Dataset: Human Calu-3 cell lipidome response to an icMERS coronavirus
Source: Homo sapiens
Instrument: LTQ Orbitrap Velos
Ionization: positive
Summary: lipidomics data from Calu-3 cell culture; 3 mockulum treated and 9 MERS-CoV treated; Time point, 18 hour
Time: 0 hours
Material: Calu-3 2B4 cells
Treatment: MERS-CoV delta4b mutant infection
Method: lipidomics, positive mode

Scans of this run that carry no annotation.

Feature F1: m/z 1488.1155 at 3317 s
718.715: 23 | 728.707: 61 | 732.781: 33 | 744.698: 100 | 764.205: 28 | 769.671: 44 | 782.773: 84 | 857.304: 29 | 884.609: 28 | 885.733: 35

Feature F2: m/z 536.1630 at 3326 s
149.045: 53 | 221.085: 14 | 223.064: 12 | 281.052: 100 | 299.062: 83 | 326.967: 12 | 341.019: 15 | 344.977: 20 | 359.030: 13 | 415.038: 56

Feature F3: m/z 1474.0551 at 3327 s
364.341: 38 | 484.481: 11 | 609.805: 13 | 724.698: 46 | 725.656: 46 | 744.882: 11 | 745.818: 21 | 750.647: 67 | 751.727: 100 | 973.844: 27

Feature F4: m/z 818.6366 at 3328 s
184.043: 89 | 552.441: 6 | 632.793: 6 | 633.772: 24 | 635.424: 3 | 677.670: 47 | 758.677: 3 | 759.664: 39 | 760.704: 100 | 800.705: 4

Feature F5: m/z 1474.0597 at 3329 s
364.204: 51 | 609.635: 17 | 706.616: 8 | 724.536: 38 | 730.663: 15 | 750.640: 100 | 768.638: 13 | 782.710: 12 | 946.934: 20 | 972.826: 20

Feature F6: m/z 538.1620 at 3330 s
149.045: 85 | 151.042: 25 | 281.052: 86 | 282.052: 42 | 283.049: 98 | 299.062: 70 | 300.063: 38 | 301.060: 81 | 346.975: 27 | 417.035: 100

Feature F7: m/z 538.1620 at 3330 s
281.081: 14 | 282.088: 7 | 283.057: 20 | 299.170: 5 | 300.113: 2 | 301.069: 5 | 504.212: 4 | 505.172: 60 | 521.158: 100

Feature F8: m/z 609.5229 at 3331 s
269.253: 5 | 277.270: 5 | 279.215: 100 | 285.137: 5 | 287.206: 5 | 305.211: 19 | 311.199: 8 | 535.472: 5 | 573.549: 5 | 591.549: 32

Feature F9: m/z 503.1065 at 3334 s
147.066: 22 | 149.045: 100 | 221.085: 24 | 281.052: 81 | 299.062: 70 | 326.966: 25 | 341.018: 19 | 344.977: 42 | 359.029: 18 | 415.038: 50

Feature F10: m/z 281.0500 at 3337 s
96.933: 20 | 121.145: 49 | 127.021: 29 | 135.176: 42 | 151.199: 100 | 249.188: 30 | 262.293: 34 | 264.140: 36 | 265.133: 71 | 267.081: 68

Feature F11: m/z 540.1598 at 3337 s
149.045: 64 | 151.042: 45 | 281.051: 32 | 283.049: 100 | 284.049: 33 | 285.046: 41 | 301.060: 83 | 302.060: 29 | 303.057: 30 | 419.034: 76

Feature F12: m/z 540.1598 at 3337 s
281.029: 5 | 282.013: 4 | 283.029: 16 | 284.046: 6 | 285.028: 9 | 301.060: 4 | 506.134: 5 | 507.151: 60 | 522.119: 5 | 523.180: 100

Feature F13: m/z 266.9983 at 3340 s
224.980: 100

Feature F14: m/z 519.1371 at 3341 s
147.066: 13 | 149.045: 85 | 221.085: 17 | 225.044: 9 | 281.052: 100 | 299.062: 96 | 326.966: 22 | 341.019: 12 | 344.977: 36 | 359.030: 9

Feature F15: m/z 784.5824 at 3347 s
184.039: 8 | 599.694: 3 | 600.646: 19 | 601.639: 8 | 723.881: 13 | 724.681: 100 | 725.599: 40 | 741.620: 3

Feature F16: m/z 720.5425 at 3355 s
125.000: 2 | 184.074: 100 | 185.077: 12 | 186.078: 3 | 577.519: 5 | 578.523: 8 | 579.526: 47

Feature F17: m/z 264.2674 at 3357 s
95.092: 23 | 123.109: 23 | 149.144: 56 | 151.181: 22 | 173.092: 21 | 218.232: 20 | 236.240: 64 | 245.175: 27 | 246.287: 61 | 247.119: 100

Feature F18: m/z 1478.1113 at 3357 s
692.740: 13 | 693.691: 19 | 718.775: 100 | 719.695: 39 | 732.727: 26 | 760.804: 35 | 761.799: 32 | 775.736: 12 | 786.899: 19 | 787.732: 23

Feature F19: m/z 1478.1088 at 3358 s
692.815: 37 | 718.731: 100 | 732.846: 30 | 760.847: 88 | 762.696: 13 | 774.797: 24 | 786.873: 35 | 943.641: 13 | 969.792: 16 | 1478.109: 34

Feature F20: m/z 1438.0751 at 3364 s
184.074: 17 | 313.692: 6 | 328.013: 5 | 465.025: 5 | 577.519: 67 | 578.523: 100 | 579.527: 37 | 931.357: 5 | 1084.712: 5 | 1387.912: 5

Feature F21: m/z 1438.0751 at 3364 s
577.631: 79 | 578.605: 100 | 579.581: 46 | 717.959: 7 | 718.661: 39 | 719.611: 66 | 720.613: 28

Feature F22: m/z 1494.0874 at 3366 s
732.656: 16 | 733.755: 44 | 734.752: 94 | 748.657: 13 | 760.703: 100 | 761.714: 17 | 762.713: 14 | 774.726: 15 | 775.974: 9 | 776.760: 13

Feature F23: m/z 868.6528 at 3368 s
464.548: 2 | 504.537: 3 | 586.491: 4 | 683.664: 32 | 685.502: 2 | 727.667: 2 | 808.775: 7 | 809.737: 16 | 810.764: 100 | 850.779: 6

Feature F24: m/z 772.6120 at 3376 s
184.005: 100 | 184.989: 19 | 185.986: 3 | 631.590: 5 | 649.661: 3 | 673.636: 3 | 674.632: 4 | 712.593: 5 | 729.575: 28

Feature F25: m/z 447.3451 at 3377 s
85.060: 30 | 99.083: 27 | 141.084: 91 | 148.982: 17 | 167.062: 3 | 287.831: 2 | 289.154: 100 | 307.201: 47

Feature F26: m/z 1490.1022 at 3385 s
603.702: 68 | 604.635: 100 | 605.668: 46 | 732.854: 3 | 744.588: 49 | 745.683: 61 | 746.714: 37 | 770.853: 4 | 771.736: 6 | 786.780: 3

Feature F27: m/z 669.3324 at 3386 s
277.294: 14 | 295.303: 100 | 340.048: 38 | 650.778: 5 | 652.288: 65

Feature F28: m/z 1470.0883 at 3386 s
363.321: 13 | 364.259: 16 | 603.735: 100 | 604.707: 36 | 708.569: 4 | 726.708: 20 | 727.559: 35 | 744.477: 60 | 745.693: 27 | 967.917: 15

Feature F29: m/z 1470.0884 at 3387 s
363.415: 12 | 364.364: 11 | 585.651: 5 | 603.592: 100 | 726.605: 83 | 744.722: 84 | 746.616: 6 | 749.676: 4 | 752.695: 5 | 966.974: 23

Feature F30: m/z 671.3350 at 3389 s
266.267: 8 | 295.246: 100 | 296.349: 42 | 297.329: 50 | 340.029: 30 | 341.079: 16 | 342.115: 44 | 652.496: 14 | 653.750: 43 | 654.412: 92

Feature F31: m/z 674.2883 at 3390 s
121.101: 8 | 266.283: 7 | 311.258: 100 | 339.323: 11 | 364.263: 11 | 467.335: 8 | 567.060: 7 | 597.355: 6 | 668.374: 6 | 674.291: 68

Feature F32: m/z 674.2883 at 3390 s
311.368: 34 | 336.326: 5 | 362.281: 11 | 364.302: 100 | 614.681: 11 | 638.654: 6 | 639.616: 6 | 655.677: 24 | 656.647: 68 | 657.458: 15

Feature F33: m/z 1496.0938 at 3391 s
604.681: 34 | 605.665: 19 | 734.668: 20 | 735.801: 25 | 744.620: 22 | 745.625: 43 | 748.700: 100 | 751.737: 30 | 760.780: 21 | 761.811: 33

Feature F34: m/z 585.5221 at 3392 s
279.284: 100 | 284.298: 11 | 296.338: 37 | 297.308: 11 | 482.576: 20 | 496.551: 18 | 510.653: 16 | 511.607: 14 | 566.691: 56 | 567.649: 87

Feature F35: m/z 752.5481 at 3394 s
360.339: 30 | 364.341: 48 | 365.346: 60 | 366.328: 28 | 390.348: 44 | 392.369: 66 | 393.375: 100 | 394.377: 54 | 611.671: 58 | 734.696: 63

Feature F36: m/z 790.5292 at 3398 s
184.016: 8 | 185.034: 3 | 186.043: 2 | 605.711: 61 | 649.650: 98 | 650.261: 3 | 667.657: 7 | 731.624: 3 | 747.603: 100

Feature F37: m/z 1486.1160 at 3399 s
341.399: 4 | 577.596: 26 | 627.645: 32 | 718.671: 73 | 732.730: 5 | 768.016: 11 | 768.673: 100 | 782.799: 7 | 901.730: 5 | 1427.195: 5

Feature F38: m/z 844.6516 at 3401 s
184.074: 100 | 308.004: 6 | 309.005: 6 | 310.004: 51 | 462.333: 10 | 463.342: 4 | 575.089: 4 | 639.577: 4 | 661.545: 5 | 785.539: 8

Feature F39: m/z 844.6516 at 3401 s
184.028: 7 | 310.074: 11 | 462.354: 22 | 604.398: 10 | 645.593: 9 | 659.817: 25 | 703.648: 12 | 785.649: 52 | 786.715: 100 | 826.859: 9

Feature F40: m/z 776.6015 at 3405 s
184.060: 100 | 185.040: 24 | 186.111: 6 | 364.337: 9 | 387.336: 21 | 390.332: 59 | 413.373: 5 | 418.365: 19 | 591.773: 5 | 758.651: 12

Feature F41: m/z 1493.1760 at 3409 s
718.647: 92 | 719.642: 74 | 732.624: 14 | 733.643: 11 | 774.669: 100 | 775.663: 95 | 788.719: 13 | 789.692: 15 | 957.690: 9 | 1434.224: 10

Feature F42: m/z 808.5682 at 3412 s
184.060: 23 | 625.661: 25 | 653.725: 3 | 749.612: 100 | 750.437: 3

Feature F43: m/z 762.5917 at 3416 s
184.029: 100 | 185.042: 23 | 186.041: 5 | 718.626: 13 | 719.608: 6

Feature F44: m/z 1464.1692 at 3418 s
718.659: 7 | 719.689: 11 | 720.659: 100 | 734.678: 11 | 744.640: 72 | 745.653: 10 | 746.665: 6 | 758.633: 12 | 927.697: 8 | 1405.185: 6

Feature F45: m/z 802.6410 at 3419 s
183.983: 100 | 184.979: 21 | 185.996: 4 | 387.303: 4 | 390.292: 29 | 413.277: 11 | 416.317: 11 | 603.669: 10 | 744.585: 4 | 784.604: 9

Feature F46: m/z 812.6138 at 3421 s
183.977: 100 | 605.603: 2 | 627.582: 17 | 631.690: 12 | 632.699: 4 | 649.692: 5 | 725.564: 2 | 753.587: 3

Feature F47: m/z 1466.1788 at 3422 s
720.666: 78 | 721.682: 100 | 722.648: 49 | 735.709: 11 | 744.680: 40 | 745.682: 63 | 746.663: 55 | 759.682: 11 | 760.705: 10 | 1407.155: 10

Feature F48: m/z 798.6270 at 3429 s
184.010: 100 | 184.993: 16 | 186.004: 2 | 613.657: 4 | 614.622: 17 | 615.623: 5 | 737.683: 9 | 738.615: 91 | 739.564: 27 | 755.595: 6

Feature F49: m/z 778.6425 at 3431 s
104.107: 11 | 164.009: 11 | 184.074: 100 | 185.077: 29 | 186.078: 25 | 462.335: 15 | 464.350: 11 | 490.366: 27 | 491.371: 10 | 637.515: 20

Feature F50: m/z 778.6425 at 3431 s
184.035: 20 | 389.368: 8 | 390.334: 21 | 391.396: 12 | 392.350: 16 | 393.334: 12 | 464.441: 9 | 490.451: 19 | 637.626: 100 | 760.698: 10

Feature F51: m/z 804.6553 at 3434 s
120.966: 9 | 178.024: 7 | 184.074: 100 | 185.077: 32 | 186.078: 27 | 341.306: 8 | 605.552: 30 | 627.535: 17 | 649.518: 69 | 747.494: 9

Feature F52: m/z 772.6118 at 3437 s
183.997: 100 | 184.975: 17 | 185.948: 3 | 504.385: 5 | 505.424: 7 | 506.412: 3 | 711.727: 6 | 712.608: 22 | 713.595: 4 | 729.548: 4

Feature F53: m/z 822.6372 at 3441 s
183.991: 100 | 184.985: 9 | 185.965: 3 | 639.619: 16 | 763.551: 64

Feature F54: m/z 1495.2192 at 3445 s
746.693: 42 | 747.718: 100 | 748.708: 90 | 749.707: 35 | 760.726: 7 | 761.718: 14 | 762.741: 15 | 930.784: 7 | 931.768: 9 | 1436.198: 7

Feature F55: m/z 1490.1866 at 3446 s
720.742: 4 | 744.716: 63 | 746.693: 100 | 758.755: 12 | 760.728: 11 | 770.757: 2 | 927.744: 7 | 929.732: 5 | 1431.210: 4

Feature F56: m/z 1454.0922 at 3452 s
339.303: 4 | 364.312: 32 | 389.365: 18 | 561.632: 6 | 611.650: 10 | 702.665: 30 | 734.708: 4 | 752.636: 100 | 924.874: 12 | 974.955: 13

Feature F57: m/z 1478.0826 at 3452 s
718.754: 7 | 732.630: 47 | 733.863: 3 | 734.756: 6 | 746.621: 100 | 760.743: 16 | 776.627: 11 | 915.572: 6 | 929.825: 4 | 1419.176: 6

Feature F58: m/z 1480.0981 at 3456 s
720.787: 20 | 734.018: 18 | 734.762: 67 | 746.700: 100 | 747.704: 39 | 748.740: 24 | 760.668: 29 | 777.732: 25 | 778.755: 22 | 917.791: 17

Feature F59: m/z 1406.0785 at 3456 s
339.279: 18 | 340.263: 13 | 364.246: 42 | 365.354: 27 | 562.558: 19 | 702.627: 60 | 703.614: 100 | 704.619: 54 | 925.870: 25 | 926.904: 29

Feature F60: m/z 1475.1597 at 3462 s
630.717: 53 | 631.644: 72 | 702.933: 24 | 703.741: 15 | 747.180: 13 | 770.547: 17 | 771.957: 16 | 772.723: 100 | 956.211: 16 | 994.006: 18

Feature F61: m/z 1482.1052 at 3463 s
720.641: 66 | 734.601: 34 | 735.810: 55 | 746.891: 64 | 747.726: 100 | 748.773: 73 | 760.758: 44 | 762.746: 49 | 776.794: 31 | 1423.300: 36

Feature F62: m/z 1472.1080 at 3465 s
629.675: 100 | 702.737: 19 | 746.648: 4 | 769.756: 8 | 770.702: 67 | 910.714: 14 | 992.804: 10 | 1133.794: 9 | 1411.165: 15 | 1454.138: 9

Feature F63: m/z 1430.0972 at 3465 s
339.363: 21 | 364.293: 21 | 390.333: 50 | 391.391: 19 | 702.628: 55 | 703.657: 47 | 728.660: 100 | 729.682: 78 | 950.885: 25 | 951.929: 48

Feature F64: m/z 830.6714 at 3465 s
146.982: 16 | 184.074: 100 | 185.077: 13 | 186.079: 6 | 357.238: 5 | 631.566: 6 | 645.576: 7 | 647.548: 8 | 748.512: 6 | 771.536: 11

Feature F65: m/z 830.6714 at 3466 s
183.962: 11 | 631.673: 67 | 645.701: 65 | 647.634: 7 | 668.801: 100 | 770.662: 8 | 771.607: 66 | 772.667: 16 | 787.666: 8 | 812.700: 23

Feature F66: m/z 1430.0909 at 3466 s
339.274: 20 | 364.256: 20 | 390.278: 38 | 561.609: 10 | 587.595: 16 | 684.473: 4 | 702.561: 61 | 710.635: 5 | 728.560: 100 | 950.883: 37

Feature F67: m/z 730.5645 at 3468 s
184.073: 75 | 266.285: 8 | 269.835: 4 | 292.304: 4 | 339.290: 64 | 340.293: 100 | 341.296: 59 | 390.276: 11 | 391.282: 16 | 392.283: 7

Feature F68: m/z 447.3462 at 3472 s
85.054: 30 | 99.066: 25 | 141.067: 87 | 148.979: 17 | 167.005: 4 | 289.159: 100 | 292.330: 3 | 307.194: 47 | 429.463: 4 | 431.052: 4

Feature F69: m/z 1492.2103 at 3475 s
720.691: 6 | 721.700: 6 | 746.680: 100 | 747.679: 87 | 760.674: 14 | 761.685: 13 | 772.710: 6 | 773.775: 7 | 929.701: 7 | 930.718: 8

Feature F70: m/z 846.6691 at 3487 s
183.991: 42 | 552.497: 3 | 661.816: 15 | 663.744: 4 | 705.705: 20 | 786.817: 18 | 787.692: 79 | 788.803: 100 | 828.598: 3

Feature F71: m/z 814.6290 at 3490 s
184.021: 100 | 184.910: 4 | 367.240: 6 | 629.662: 9 | 630.680: 2 | 691.541: 11 | 753.724: 4 | 754.666: 18 | 755.668: 3

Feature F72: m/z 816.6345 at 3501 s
184.018: 100 | 185.009: 27 | 186.018: 12 | 369.341: 6 | 693.606: 9 | 757.597: 11 | 773.613: 10

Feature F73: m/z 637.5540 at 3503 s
213.158: 2 | 289.272: 4 | 305.241: 4 | 307.275: 100 | 311.287: 6 | 313.298: 3 | 331.312: 2 | 563.695: 2 | 601.546: 4 | 619.617: 22

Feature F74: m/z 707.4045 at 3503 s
184.034: 19 | 322.045: 37 | 333.378: 30 | 350.767: 6 | 351.397: 100 | 439.354: 6 | 587.666: 8 | 609.640: 18 | 688.889: 5 | 690.278: 38

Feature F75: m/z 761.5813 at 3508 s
184.042: 100 | 184.977: 9 | 294.361: 42 | 295.354: 10 | 296.363: 5 | 320.389: 2

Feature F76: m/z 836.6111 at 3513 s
95.085: 5 | 109.101: 4 | 135.117: 3 | 146.982: 100 | 184.074: 32 | 265.253: 4 | 293.284: 4 | 467.254: 6 | 631.567: 25 | 653.548: 19

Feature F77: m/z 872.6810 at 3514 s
104.107: 3 | 124.999: 2 | 184.074: 100 | 267.933: 6 | 285.944: 3 | 309.279: 53 | 310.003: 7 | 493.329: 2 | 673.515: 2 | 790.533: 10

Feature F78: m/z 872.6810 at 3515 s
309.269: 43 | 464.443: 13 | 687.651: 23 | 731.840: 9 | 771.583: 9 | 790.747: 17 | 812.603: 35 | 813.693: 31 | 814.768: 100 | 854.915: 14

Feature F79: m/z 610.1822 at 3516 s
149.045: 18 | 221.085: 34 | 239.096: 11 | 267.000: 11 | 281.052: 21 | 285.011: 29 | 299.063: 17 | 355.071: 100 | 400.986: 17 | 415.038: 11

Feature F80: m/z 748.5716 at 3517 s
184.018: 31 | 185.058: 7 | 186.047: 2 | 605.629: 9 | 606.657: 14 | 607.624: 100

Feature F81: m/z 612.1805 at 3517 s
149.045: 83 | 221.085: 85 | 281.052: 48 | 285.010: 100 | 286.011: 43 | 287.008: 68 | 355.071: 63 | 356.071: 44 | 357.069: 93 | 402.983: 51

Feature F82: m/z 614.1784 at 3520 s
149.045: 19 | 221.085: 24 | 223.081: 22 | 283.049: 18 | 287.007: 23 | 355.071: 25 | 356.071: 32 | 357.068: 100 | 358.069: 50 | 359.066: 52

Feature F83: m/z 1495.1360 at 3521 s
605.630: 49 | 606.569: 100 | 607.594: 84 | 608.689: 23 | 735.719: 4 | 746.674: 24 | 747.642: 46 | 748.667: 45 | 749.673: 22 | 760.525: 3

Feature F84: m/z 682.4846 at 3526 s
290.303: 7 | 293.221: 7 | 397.937: 8 | 578.741: 7 | 584.665: 13 | 605.103: 7 | 646.825: 10 | 649.685: 7 | 664.683: 32 | 665.645: 100

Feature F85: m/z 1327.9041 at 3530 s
495.289: 27 | 496.300: 27 | 551.395: 18 | 552.388: 25 | 607.485: 22 | 608.466: 42 | 609.436: 14 | 663.516: 60 | 664.562: 100 | 665.558: 53

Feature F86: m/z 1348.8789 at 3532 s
190.029: 4 | 327.069: 9 | 427.512: 4 | 495.232: 11 | 562.060: 5 | 685.436: 100 | 686.440: 96 | 885.002: 4 | 899.457: 4 | 1081.556: 4

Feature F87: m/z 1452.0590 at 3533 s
605.770: 18 | 606.783: 23 | 607.791: 48 | 706.022: 35 | 706.781: 17 | 748.693: 30 | 750.642: 16 | 789.595: 89 | 1392.011: 100 | 1403.306: 23

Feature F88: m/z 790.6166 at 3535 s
184.040: 100 | 185.043: 20 | 186.045: 6 | 385.402: 6 | 406.413: 20 | 506.463: 2 | 605.680: 38 | 663.602: 6

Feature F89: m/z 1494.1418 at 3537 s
605.709: 88 | 606.632: 100 | 607.669: 63 | 746.726: 51 | 747.665: 66 | 748.578: 34 | 760.621: 9 | 982.812: 15 | 1348.049: 71 | 1349.003: 18

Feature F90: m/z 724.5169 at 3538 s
361.287: 18 | 364.295: 52 | 386.253: 10 | 577.618: 24 | 578.635: 15 | 599.638: 27 | 600.656: 36 | 681.563: 100 | 705.749: 5 | 706.646: 11

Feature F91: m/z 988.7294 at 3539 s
325.357: 13 | 352.198: 25 | 628.700: 12 | 646.713: 39 | 810.767: 13 | 824.825: 21 | 826.769: 45 | 928.695: 19 | 952.785: 13 | 970.857: 100

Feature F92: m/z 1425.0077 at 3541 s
603.358: 47 | 770.705: 40 | 788.635: 77 | 888.964: 42 | 910.714: 53 | 1058.852: 100 | 1125.322: 65 | 1361.652: 42 | 1365.357: 61 | 1407.446: 46

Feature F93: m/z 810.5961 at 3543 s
146.982: 100 | 184.074: 73 | 467.254: 5 | 605.552: 49 | 606.555: 8 | 627.533: 80 | 628.537: 14 | 751.525: 25 | 752.530: 5 | 810.605: 9

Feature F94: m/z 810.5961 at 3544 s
184.071: 2 | 627.695: 25 | 655.742: 3 | 751.001: 10 | 751.659: 100 | 752.325: 3

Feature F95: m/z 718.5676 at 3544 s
184.000: 64 | 340.305: 31 | 378.312: 79 | 379.285: 100 | 380.278: 29 | 392.318: 24 | 393.303: 28 | 577.589: 24 | 699.590: 31 | 700.621: 23

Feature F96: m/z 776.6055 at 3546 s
120.966: 12 | 125.000: 3 | 164.009: 14 | 184.074: 100 | 185.077: 4 | 307.300: 6 | 465.239: 6 | 635.539: 7 | 733.516: 8 | 734.520: 3

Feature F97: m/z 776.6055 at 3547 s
184.047: 26 | 385.352: 7 | 392.364: 17 | 414.373: 9 | 577.644: 5 | 591.682: 17 | 635.706: 17 | 653.688: 7 | 732.931: 11 | 733.661: 100

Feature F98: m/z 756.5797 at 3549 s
146.982: 46 | 184.074: 30 | 363.290: 59 | 364.294: 100 | 365.296: 64 | 392.293: 13 | 393.297: 16 | 551.554: 17 | 573.481: 22 | 697.519: 59

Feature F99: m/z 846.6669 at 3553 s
184.029: 6 | 660.758: 6 | 661.713: 56 | 705.688: 100 | 723.447: 4 | 786.612: 6 | 787.666: 38 | 788.745: 8 | 803.704: 6 | 828.939: 4

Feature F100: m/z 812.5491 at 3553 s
146.982: 63 | 184.074: 100 | 207.999: 47 | 605.552: 18 | 606.555: 26 | 627.533: 17 | 628.536: 68 | 629.540: 16 | 752.529: 48 | 753.533: 13

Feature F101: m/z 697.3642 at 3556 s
305.347: 21 | 323.342: 100 | 340.052: 30 | 678.485: 2 | 680.266: 39

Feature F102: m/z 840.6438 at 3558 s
183.979: 100 | 207.911: 4 | 393.182: 8 | 528.189: 4 | 633.633: 4 | 655.597: 67 | 717.515: 15 | 753.603: 5 | 780.578: 6 | 781.594: 10

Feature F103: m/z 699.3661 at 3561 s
305.275: 24 | 306.345: 12 | 323.391: 100 | 324.378: 46 | 325.351: 53 | 340.030: 18 | 341.142: 18 | 342.124: 35 | 681.275: 17 | 682.384: 90

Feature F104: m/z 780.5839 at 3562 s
364.292: 28 | 388.313: 40 | 392.336: 89 | 393.328: 100 | 394.325: 32 | 418.353: 81 | 639.655: 69 | 721.584: 34 | 761.638: 26 | 762.673: 39

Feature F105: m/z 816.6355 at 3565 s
183.982: 100 | 184.962: 24 | 186.045: 10 | 369.211: 6 | 693.525: 13 | 757.619: 12 | 773.577: 6

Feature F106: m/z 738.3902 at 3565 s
120.966: 33 | 164.009: 45 | 184.073: 20 | 266.284: 25 | 267.288: 19 | 294.316: 100 | 295.319: 99 | 575.542: 13 | 597.523: 17 | 695.499: 44

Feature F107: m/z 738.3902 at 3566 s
266.276: 4 | 294.294: 20 | 295.277: 17 | 378.274: 10 | 400.376: 5 | 597.639: 5 | 615.648: 4 | 679.542: 6 | 695.567: 100 | 720.601: 5

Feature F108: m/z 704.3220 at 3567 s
105.036: 5 | 123.139: 5 | 184.074: 100 | 298.871: 5 | 329.407: 6 | 368.358: 8 | 468.654: 6 | 565.019: 5 | 639.506: 5 | 704.325: 61

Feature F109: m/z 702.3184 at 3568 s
109.100: 2 | 121.101: 3 | 135.116: 3 | 265.253: 4 | 266.286: 7 | 311.259: 3 | 313.274: 4 | 339.290: 100 | 364.262: 16 | 702.323: 49

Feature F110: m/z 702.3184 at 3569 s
266.302: 4 | 339.341: 31 | 364.294: 100 | 390.406: 4 | 392.462: 4 | 684.654: 14

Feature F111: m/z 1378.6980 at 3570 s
465.350: 22 | 811.727: 24 | 840.867: 29 | 850.771: 56 | 852.896: 65 | 874.567: 23 | 1013.013: 40 | 1013.880: 74 | 1015.009: 100 | 1360.061: 37

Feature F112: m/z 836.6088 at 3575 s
184.058: 3 | 651.698: 9 | 653.691: 24 | 776.941: 10 | 777.713: 100

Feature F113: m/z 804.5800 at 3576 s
184.003: 100 | 185.014: 12 | 392.315: 15 | 418.362: 26 | 446.382: 26 | 605.627: 62 | 760.631: 41 | 761.612: 16 | 785.755: 15 | 786.742: 20

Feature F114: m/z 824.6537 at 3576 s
184.061: 52 | 185.070: 4 | 639.674: 2 | 641.684: 13 | 681.789: 7 | 682.815: 15 | 683.745: 100 | 684.371: 3 | 764.904: 7 | 765.713: 56

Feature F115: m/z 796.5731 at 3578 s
184.073: 100 | 203.180: 2 | 369.337: 15 | 655.567: 36

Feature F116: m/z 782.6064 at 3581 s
146.982: 100 | 184.074: 86 | 392.325: 18 | 417.337: 20 | 418.341: 42 | 419.344: 35 | 577.503: 26 | 577.577: 21 | 599.498: 82 | 723.531: 97

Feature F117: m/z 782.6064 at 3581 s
364.364: 10 | 365.348: 10 | 390.389: 6 | 391.383: 7 | 392.394: 7 | 418.442: 9 | 599.666: 14 | 641.730: 18 | 722.830: 7 | 723.631: 100

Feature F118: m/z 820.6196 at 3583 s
146.982: 19 | 164.009: 9 | 184.074: 72 | 615.571: 21 | 637.554: 27 | 657.582: 6 | 679.564: 15 | 761.547: 100 | 777.541: 5 | 820.621: 22
